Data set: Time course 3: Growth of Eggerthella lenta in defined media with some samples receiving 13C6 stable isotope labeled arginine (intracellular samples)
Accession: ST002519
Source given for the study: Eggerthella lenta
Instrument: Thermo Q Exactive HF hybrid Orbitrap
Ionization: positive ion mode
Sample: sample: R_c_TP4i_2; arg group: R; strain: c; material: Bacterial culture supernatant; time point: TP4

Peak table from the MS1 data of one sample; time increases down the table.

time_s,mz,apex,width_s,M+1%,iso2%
420,74.0940,5.2e4,5,-,-
420,184.1336,5.0e4,17,-,-
420,266.1519,4.6e4,6,-,-
421,203.2237,8.4e4,8,-,-
422,231.1031,5.5e4,7,-,-
422,198.1770,1.6e5,10,-,-
422,352.8169,4.9e4,5,-,-
423,115.0868,5.6e5,3,-,-
423,77.0389,5.6e5,8,6,-
423,200.1642,9.0e4,19,-,-
423,213.2075,8.1e4,13,-,-
423,214.9779,7.5e4,5,-,-
423,152.0476,6.2e4,37,-,-
423,268.8548,6.0e4,6,-,-
423,197.1678,5.8e4,10,-,-
423,196.1201,4.3e4,16,-,-
423,294.1565,4.2e4,4,-,-
423,136.0218,3.9e4,21,-,-
424,95.0493,2.0e5,43,-,-
424,60.0640,7.5e4,26,-,-
424,60.0559,7.3e4,10,-,-
424,139.9150,6.8e4,10,-,-
424,116.1072,6.5e4,10,-,-
424,196.1616,1.4e5,5,-,-
424,73.0762,1.1e5,17,-,-
425,196.1839,5.1e4,7,-,-
425,200.1917,5.0e4,23,-,-
425,174.8960,4.1e4,10,-,-
425,111.0918,1.7e5,33,-,-
425,196.1803,1.1e5,28,-,-
425,125.0711,8.6e4,44,-,-
425,119.0857,6.0e4,12,-,-
425,214.1266,5.8e4,6,-,-
425,229.1554,4.5e4,6,-,-
426,269.9830,2.5e5,6,-,-
426,214.1090,2.4e5,8,-,-
426,113.1075,1.2e5,8,-,-
426,182.0818,1.0e5,4,-,-
426,439.0334,4.9e4,4,-,-
426,207.1418,4.1e4,3,-,-
427,104.0707,2.2e5,9,-,-
427,345.1847,1.7e5,5,21,-
427,181.1390,1.6e5,6,-,-
427,237.0868,1.2e5,3,-,-
427,215.1048,9.5e4,14,-,-
427,319.1168,5.4e4,4,-,-
427,357.0720,5.2e4,4,-,-
427,170.1290,4.9e4,13,-,-
427,232.0271,3.3e5,6,-,-
427,448.2108,8.0e4,4,-,-
427,317.1163,5.9e4,4,-,-
427,362.1137,4.4e4,4,-,-
428,131.6756,7.0e4,3,-,-
428,132.5293,6.8e4,6,-,-
428,363.1211,5.8e4,3,-,-
428,400.0699,5.3e4,4,-,-
428,192.0403,5.2e4,8,-,-
428,263.0248,5.1e4,6,-,-
428,221.9987,4.8e4,5,-,-
428,138.1143,4.7e4,6,-,-
428,447.2030,4.1e4,4,-,-
428,176.0661,4.1e4,6,-,-
429,70.0653,3.3e5,9,7,-
429,221.0925,3.1e5,4,-,-
429,273.0536,5.9e4,5,-,-
429,226.1081,4.9e4,3,-,-
429,149.0823,4.4e4,4,-,-
429,254.0085,8.6e4,6,-,-
429,214.1158,8.5e4,8,-,-
429,97.0761,8.3e4,8,-,-
429,228.1967,7.2e4,36,-,-
429,200.0747,4.0e4,9,-,-
429,234.0269,3.9e4,6,-,-
430,214.0657,1.4e5,6,-,-
430,214.0602,8.7e4,4,-,-
430,214.0381,8.0e4,4,-,-
430,214.1229,6.3e4,6,-,-
430,196.1539,5.7e4,16,-,-
430,277.0250,3.9e4,8,-,-
431,62.0602,2.1e5,2,-,-
431,88.0758,1.9e5,7,-,-
431,150.1127,8.1e4,17,-,-
431,113.9638,7.1e4,33,-,-
431,197.1686,5.1e4,17,-,-
431,196.1616,1.6e5,30,-,-
432,77.0389,5.2e5,9,-,-
432,170.1598,5.4e4,4,-,-
432,214.0705,2.8e5,15,-,-
432,87.1000,2.7e5,4,-,-
432,214.1122,1.8e5,4,-,-
433,100.1121,1.5e5,4,-,-
433,196.1783,1.0e5,16,-,-
433,215.1045,8.5e4,13,-,-
433,114.1278,5.3e4,26,-,-
433,214.1304,4.8e4,7,-,-
434,70.0653,2.9e5,7,-,-
434,88.0758,1.8e5,3,7,-
434,138.1027,1.2e5,3,-,-
434,172.9567,7.0e4,10,-,-
434,117.1387,5.5e4,39,-,-
434,257.1613,2.6e5,3,-,-
434,198.1961,4.0e4,4,-,-
437,84.0809,1.7e5,7,-,-
437,159.9694,1.0e5,11,-,-
437,214.2041,4.1e4,9,-,-
437,144.9824,5.1e5,27,5,42
437,214.1458,2.3e5,16,-,-
437,187.0581,1.4e5,5,-,-
437,196.1594,1.2e5,41,-,-
437,203.0319,7.6e4,5,-,-
437,215.0807,6.6e4,9,-,-
437,139.0504,4.8e4,34,-,-
437,98.0713,4.1e4,22,-,-
437,223.9883,3.9e4,32,-,-
438,60.0446,1.5e5,13,-,-
438,218.0912,4.0e4,36,-,-
439,153.1025,4.2e5,7,9,-
440,136.0759,2.7e5,15,10,-
440,100.1122,1.7e5,101,-,-
440,245.0048,1.2e5,5,-,-
440,239.9544,6.6e4,5,-,-
440,159.0267,4.0e4,16,-,-
440,353.0292,2.3e5,3,8,20
440,181.1391,1.6e5,3,-,-
440,375.0110,1.3e5,3,-,-
440,145.0974,1.3e5,27,-,-
440,271.9657,1.2e5,6,-,-
440,117.1024,9.8e4,31,-,-
440,377.0118,8.3e4,3,-,-
440,269.1613,7.7e4,3,-,-
440,352.0219,7.1e4,4,-,-
440,214.0534,6.7e4,18,-,-
440,209.9971,5.8e4,5,-,-
440,502.0803,5.5e4,3,-,-
440,121.0875,5.1e4,4,-,-
440,214.1324,4.7e4,7,-,-
440,196.1204,4.1e4,22,-,-
441,102.0551,4.1e5,3,-,-
441,70.0653,3.2e5,5,-,-
441,151.0581,2.5e5,3,-,-
441,136.0620,1.7e5,37,-,-
441,194.0226,1.6e5,5,-,-
441,87.0264,1.3e5,3,-,-
441,61.0109,1.3e5,3,-,-
441,249.9831,1.2e5,6,-,-
441,122.0966,1.1e5,37,-,-
441,248.9752,6.4e4,5,-,-
441,134.0313,5.5e4,3,-,-
441,138.1143,5.4e4,4,-,-
441,251.9841,4.2e4,5,-,-
441,128.1071,3.8e4,31,-,-
442,122.0813,1.8e5,6,-,-
442,138.0553,1.1e5,4,-,-
443,196.1803,1.0e5,9,-,-
443,215.1050,7.3e4,9,-,-
443,221.0928,5.8e4,4,-,-
443,157.0974,2.4e5,3,7,-
443,88.0758,1.8e5,11,-,-
443,214.9773,6.3e4,9,-,-
443,126.0663,4.6e4,4,-,-
443,214.0486,4.2e4,16,-,-
445,156.0770,4.7e4,5,-,-
445,138.0664,4.2e4,4,-,-
445,70.0653,3.1e5,5,-,-
445,197.1679,4.3e4,7,-,-
446,159.9694,1.0e5,13,-,-
446,210.1245,8.4e4,3,-,-
446,88.1122,6.4e4,41,-,-
446,182.0817,6.3e4,3,-,-
446,214.1255,5.7e4,8,-,-
446,164.1365,5.6e4,43,-,-
446,127.0868,5.0e4,39,-,-
446,231.1030,4.7e4,11,-,-
446,196.1559,4.5e4,15,-,-
446,195.1217,4.4e4,39,-,-
447,214.0669,1.1e5,5,-,-
447,142.9482,4.6e4,17,-,-
448,214.1488,2.1e5,18,-,-
448,122.0636,3.9e5,3,-,-
448,158.0230,7.5e4,3,-,-
448,214.1260,4.3e4,3,-,-
449,194.1180,3.1e5,30,-,-
449,105.0370,2.8e5,3,-,-
449,75.0999,2.1e5,5,-,-
449,214.1439,1.3e5,8,-,-
449,184.9854,7.8e4,14,-,-
449,103.9557,5.1e4,13,-,-
450,70.0653,2.8e5,3,-,-
450,214.1156,9.0e4,9,-,-
450,214.1396,4.1e4,5,-,-
451,196.1798,1.0e5,6,-,-
451,162.0763,6.0e4,4,-,-
452,124.0871,2.0e5,7,8,-
453,70.0653,2.9e5,3,-,-
453,147.0896,4.5e4,3,-,-
453,209.9459,4.0e4,11,-,-
453,90.0551,1.8e5,9,-,-
453,86.0601,1.4e5,23,-,-
453,161.1035,4.5e4,3,-,-
454,84.0809,1.7e5,8,-,-
